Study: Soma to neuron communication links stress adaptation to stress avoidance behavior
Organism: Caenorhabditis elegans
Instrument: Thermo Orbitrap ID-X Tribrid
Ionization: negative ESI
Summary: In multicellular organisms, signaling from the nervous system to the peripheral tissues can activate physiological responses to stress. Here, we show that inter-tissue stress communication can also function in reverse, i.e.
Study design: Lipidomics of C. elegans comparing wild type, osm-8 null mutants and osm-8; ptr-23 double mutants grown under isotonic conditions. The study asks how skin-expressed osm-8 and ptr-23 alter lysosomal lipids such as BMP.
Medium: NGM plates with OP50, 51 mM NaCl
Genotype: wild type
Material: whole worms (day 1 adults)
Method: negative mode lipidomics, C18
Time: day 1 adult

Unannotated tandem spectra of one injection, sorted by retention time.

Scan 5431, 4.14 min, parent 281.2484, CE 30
50.3514 = 1, 67.0294 = 1, 185.5235 = 1, 196.0412 = 1, 281.2485 = 100

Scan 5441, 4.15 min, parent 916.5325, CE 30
127.8682 = 7, 152.9958 = 7, 168.0434 = 19, 224.0703 = 11, 257.2285 = 26, 271.2075 = 10, 287.1658 = 8, 301.2162 = 100, 302.2204 = 9, 315.1985 = 23, 430.0110 = 7, 769.4601 = 8

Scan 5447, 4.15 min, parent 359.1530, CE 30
59.0139 = 100, 164.1329 = 17, 352.8539 = 16, 359.1526 = 59

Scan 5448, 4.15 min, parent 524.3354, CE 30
55.9506 = 33, 61.9884 = 100, 195.9252 = 30, 401.7621 = 36, 524.3367 = 78

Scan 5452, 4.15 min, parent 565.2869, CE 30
61.9882 = 91, 283.2638 = 100, 480.3071 = 89

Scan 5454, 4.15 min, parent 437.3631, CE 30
61.9884 = 42, 62.9328 = 18, 259.9927 = 18, 437.3676 = 100

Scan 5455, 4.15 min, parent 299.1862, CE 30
59.0139 = 38, 73.0293 = 41, 87.0086 = 70, 217.0035 = 100, 299.1895 = 80

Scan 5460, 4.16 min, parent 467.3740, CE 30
59.0141 = 20, 296.9852 = 17, 358.9829 = 22, 467.3774 = 100

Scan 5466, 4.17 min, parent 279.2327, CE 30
279.1527 = 1, 279.1685 = 1, 279.2328 = 100, 279.2970 = 1, 279.3130 = 1

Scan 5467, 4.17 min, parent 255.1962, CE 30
255.1626 = 1, 255.2012 = 4, 255.2327 = 100, 255.3036 = 1

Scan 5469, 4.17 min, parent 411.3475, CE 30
59.0138 = 7, 161.8457 = 5, 199.1584 = 5, 266.8577 = 6, 393.3359 = 9, 411.3505 = 100

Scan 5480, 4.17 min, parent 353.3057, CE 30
62.1687 = 17, 64.2750 = 23, 88.8713 = 21, 90.3104 = 18, 175.6085 = 20, 225.3655 = 19, 353.3098 = 100

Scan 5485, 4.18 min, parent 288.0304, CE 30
59.0138 = 100, 185.9626 = 5, 203.9740 = 12, 227.9725 = 15

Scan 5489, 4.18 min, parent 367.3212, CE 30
60.3050 = 83, 72.6676 = 85, 79.0883 = 83, 138.5984 = 89, 226.4935 = 94, 352.4401 = 87, 365.4418 = 100

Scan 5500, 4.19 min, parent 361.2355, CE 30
59.0138 = 13, 279.2328 = 100, 361.2339 = 8

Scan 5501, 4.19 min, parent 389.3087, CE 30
56.2229 = 4, 59.0138 = 100, 64.9134 = 4, 72.2511 = 4, 87.0091 = 7

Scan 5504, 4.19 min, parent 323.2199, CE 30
59.0136 = 11, 81.9531 = 6, 241.2172 = 100, 323.2210 = 18

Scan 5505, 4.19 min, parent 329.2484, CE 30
59.0137 = 100, 78.8912 = 20, 87.0089 = 50, 143.0715 = 29, 329.2477 = 89

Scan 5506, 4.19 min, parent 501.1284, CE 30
59.0139 = 100, 97.0651 = 24, 143.8875 = 23, 156.8946 = 23, 179.1234 = 23, 267.0141 = 25, 357.0145 = 26, 425.0768 = 77, 441.1058 = 28

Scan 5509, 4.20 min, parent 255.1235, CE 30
255.1615 = 1, 255.2006 = 4, 255.2327 = 100, 255.3034 = 1

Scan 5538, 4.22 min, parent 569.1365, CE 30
61.9883 = 8, 93.0563 = 7, 208.0491 = 6, 255.2321 = 9, 284.9743 = 7, 353.0374 = 46, 421.0977 = 16, 553.1044 = 10, 569.1370 = 100

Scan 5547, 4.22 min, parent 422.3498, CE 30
59.0138 = 100, 61.9884 = 18, 77.0816 = 8, 241.8534 = 9, 260.2644 = 8

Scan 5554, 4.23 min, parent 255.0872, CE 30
255.1613 = 1, 255.2004 = 4, 255.2327 = 100

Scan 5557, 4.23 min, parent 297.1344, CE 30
59.0141 = 100, 177.1996 = 62

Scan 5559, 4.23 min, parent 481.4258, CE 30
59.0139 = 21, 61.9884 = 33, 190.1428 = 14, 279.2338 = 28, 283.2665 = 31, 284.2655 = 69, 285.2741 = 14, 319.3297 = 14, 423.3837 = 16, 481.4328 = 100

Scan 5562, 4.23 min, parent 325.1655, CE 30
218.8137 = 78, 279.2372 = 100

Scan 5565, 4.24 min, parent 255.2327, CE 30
173.0454 = 1, 255.2328 = 100

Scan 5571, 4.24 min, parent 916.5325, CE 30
134.9296 = 12, 168.0432 = 23, 257.2277 = 25, 271.2052 = 19, 301.2171 = 100, 315.1967 = 20, 586.5723 = 10, 860.2368 = 11

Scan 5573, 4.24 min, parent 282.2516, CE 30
57.0345 = 5, 57.2914 = 5, 82.6534 = 4, 171.5488 = 5, 251.7734 = 5, 282.2503 = 100

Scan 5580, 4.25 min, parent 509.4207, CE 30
61.9885 = 15, 425.0775 = 12, 491.4103 = 9, 493.1403 = 43, 494.1400 = 15, 509.4222 = 100

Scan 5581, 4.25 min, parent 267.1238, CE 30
167.1070 = 100, 204.1351 = 84

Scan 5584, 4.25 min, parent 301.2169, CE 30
57.0347 = 17, 59.0139 = 100, 301.2143 = 80

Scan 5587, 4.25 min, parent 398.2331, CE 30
57.0005 = 11, 60.9833 = 14, 61.9882 = 14, 144.0756 = 11, 398.2328 = 100

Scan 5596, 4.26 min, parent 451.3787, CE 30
59.0139 = 13, 61.9883 = 22, 73.0290 = 11, 121.0293 = 21, 451.3820 = 100

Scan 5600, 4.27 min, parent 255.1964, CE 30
255.1624 = 1, 255.2013 = 4, 255.2328 = 100

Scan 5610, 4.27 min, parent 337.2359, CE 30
59.0138 = 17, 186.0187 = 6, 255.2327 = 100, 278.1658 = 7, 337.2344 = 12

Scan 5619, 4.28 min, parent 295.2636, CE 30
54.8955 = 13, 65.0804 = 13, 213.1500 = 15, 261.2818 = 13, 295.2660 = 100

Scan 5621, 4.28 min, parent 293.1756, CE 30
61.2254 = 55, 91.1152 = 51, 193.1599 = 100

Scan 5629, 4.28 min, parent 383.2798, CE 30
65.8915 = 58, 116.0718 = 100, 183.2191 = 62, 383.2783 = 77

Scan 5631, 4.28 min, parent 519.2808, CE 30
59.0138 = 100, 61.9885 = 58, 72.0382 = 48, 113.0612 = 55, 139.8935 = 47, 146.9487 = 59, 464.3352 = 53

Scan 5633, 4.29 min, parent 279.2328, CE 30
279.1531 = 1, 279.2329 = 100, 279.3138 = 1

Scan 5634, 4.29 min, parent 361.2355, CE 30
59.0139 = 18, 279.1942 = 4, 279.2331 = 100, 361.2340 = 10

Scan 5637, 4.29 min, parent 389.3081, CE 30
59.0138 = 100

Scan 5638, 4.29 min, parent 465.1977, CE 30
59.0138 = 21, 293.0703 = 100, 383.3438 = 6

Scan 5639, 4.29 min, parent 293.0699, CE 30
153.1994 = 14, 193.1608 = 25, 249.1848 = 15, 293.0712 = 100

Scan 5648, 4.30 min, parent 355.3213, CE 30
55.9651 = 42, 59.0138 = 100, 87.0085 = 61, 139.1686 = 46

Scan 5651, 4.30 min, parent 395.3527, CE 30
57.0347 = 13, 206.7618 = 9, 375.3777 = 10, 395.3584 = 100

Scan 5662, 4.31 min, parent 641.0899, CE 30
71.9853 = 62, 74.9684 = 71, 94.9969 = 100, 137.9974 = 65, 600.0663 = 62, 614.4281 = 76

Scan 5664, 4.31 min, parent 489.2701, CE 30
59.0138 = 100, 67.8866 = 46, 87.0085 = 85, 111.9053 = 39, 249.1621 = 51, 296.8926 = 43, 489.2772 = 51

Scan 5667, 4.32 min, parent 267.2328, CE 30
267.1576 = 1, 267.2328 = 100, 267.2930 = 1, 267.3079 = 1

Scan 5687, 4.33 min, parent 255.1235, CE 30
255.1618 = 1, 255.2020 = 3, 255.2328 = 100, 255.3038 = 1

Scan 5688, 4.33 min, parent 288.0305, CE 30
59.0138 = 100, 73.0878 = 4, 185.9624 = 6, 203.9736 = 11, 227.9742 = 14, 228.9805 = 6

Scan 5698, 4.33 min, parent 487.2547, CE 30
57.0346 = 44, 59.0139 = 100, 87.0086 = 49, 114.1251 = 40, 195.1869 = 42

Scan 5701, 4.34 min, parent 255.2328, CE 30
255.1616 = 1, 255.2025 = 3, 255.2327 = 100, 255.2873 = 1, 255.3030 = 1

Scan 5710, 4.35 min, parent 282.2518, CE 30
59.7157 = 5, 67.4111 = 5, 79.8469 = 5, 80.6182 = 5, 83.0511 = 5, 181.5835 = 4, 201.0255 = 8, 282.2517 = 100

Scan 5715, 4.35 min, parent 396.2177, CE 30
61.9883 = 10, 70.0121 = 4, 101.0290 = 5, 365.0844 = 5, 396.2182 = 100

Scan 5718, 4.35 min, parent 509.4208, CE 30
59.0139 = 15, 61.9883 = 10, 113.0609 = 10, 509.4228 = 100

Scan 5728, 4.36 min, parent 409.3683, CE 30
61.0254 = 19, 125.1576 = 20, 139.9758 = 25, 409.3734 = 100

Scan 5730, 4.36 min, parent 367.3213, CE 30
94.4003 = 35, 132.3188 = 44, 367.3240 = 100

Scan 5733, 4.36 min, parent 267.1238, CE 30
267.2328 = 100

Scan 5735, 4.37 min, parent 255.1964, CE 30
255.1618 = 1, 255.2022 = 4, 255.2329 = 100, 255.2873 = 1, 255.3034 = 1

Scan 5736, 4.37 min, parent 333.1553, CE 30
57.0344 = 50, 59.0138 = 89, 86.0158 = 29, 87.0088 = 100, 95.0508 = 39, 113.0611 = 33, 138.8516 = 28, 213.9216 = 32, 229.8585 = 30, 326.3311 = 33, 333.1532 = 52

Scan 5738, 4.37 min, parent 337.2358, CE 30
54.0753 = 4, 59.0141 = 9, 101.9058 = 4, 255.1989 = 8, 255.2330 = 100, 255.2650 = 8, 337.2348 = 10

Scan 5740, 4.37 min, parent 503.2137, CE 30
55.9132 = 5, 59.0137 = 5, 281.8098 = 2, 419.1176 = 2, 503.2144 = 100

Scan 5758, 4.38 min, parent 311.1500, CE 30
103.6223 = 100, 160.5267 = 79, 218.9768 = 99

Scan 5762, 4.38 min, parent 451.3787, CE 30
59.0140 = 100, 139.1281 = 85, 377.1556 = 77

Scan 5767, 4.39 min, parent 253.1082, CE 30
67.9988 = 15, 163.9817 = 19, 209.1545 = 100, 219.2302 = 17

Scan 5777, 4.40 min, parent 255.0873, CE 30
255.1625 = 1, 255.2020 = 3, 255.2328 = 100, 255.2866 = 1, 255.3036 = 1

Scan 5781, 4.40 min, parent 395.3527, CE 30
51.9168 = 15, 61.9886 = 16, 71.0136 = 16, 120.8673 = 16, 236.2250 = 15, 395.3578 = 100

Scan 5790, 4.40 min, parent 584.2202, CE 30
61.9883 = 100, 86.6586 = 10, 108.4351 = 9, 134.3064 = 10, 308.1203 = 9, 510.0864 = 8

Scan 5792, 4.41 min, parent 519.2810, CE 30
59.0139 = 100, 76.3655 = 56, 269.6680 = 52, 415.2571 = 48

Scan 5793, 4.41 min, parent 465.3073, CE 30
59.0139 = 100, 196.0394 = 38

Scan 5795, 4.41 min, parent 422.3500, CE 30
59.0138 = 100, 61.9883 = 66, 64.0671 = 48, 113.1099 = 46

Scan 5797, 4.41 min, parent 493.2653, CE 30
61.9884 = 8, 196.0385 = 9, 297.2799 = 100
